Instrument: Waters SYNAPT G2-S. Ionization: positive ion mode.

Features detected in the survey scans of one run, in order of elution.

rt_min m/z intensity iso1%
3.68 980.231 1.8e3 -
3.68 1057.244 1.2e3 37
3.68 360.349 5.6e3 -
3.69 758.186 4.6e3 -
3.69 906.216 2.3e3 85
3.69 835.200 1.1e3 -
3.69 486.482 1.0e3 37
3.71 344.267 1.3e5 18
3.71 514.510 1.5e3 -
3.71 285.196 1.3e3 16
3.71 1130.260 1.3e3 -
3.71 983.230 1.0e3 -
3.79 981.232 1.7e3 -
3.80 759.186 2.9e3 -
3.82 687.169 1.4e3 -
3.85 833.201 2.3e3 -
3.85 909.215 1.0e3 -
3.87 318.243 3.0e3 -
3.91 316.237 1.5e5 17
3.91 257.167 2.5e3 -
3.91 1055.249 1.6e3 -
3.92 982.230 1.7e3 49
4.06 1056.246 1.7e3 -
4.08 486.483 9.3e2 47
4.08 361.352 1.6e3 -
4.12 874.225 8.7e2 -
4.13 229.137 5.5e3 15
4.13 909.215 8.7e2 -
4.13 983.236 8.7e2 -
4.14 288.207 2.0e5 14
4.25 874.224 8.7e2 -
4.26 760.185 2.7e3 -
4.28 687.171 1.2e3 -
4.28 1023.255 1.0e3 -
4.29 761.185 1.3e3 -
4.29 1054.246 1.3e3 -
4.29 1022.255 1.1e3 76
4.29 875.224 1.1e3 -
4.29 1129.263 1.0e3 90
4.30 834.200 2.3e3 -
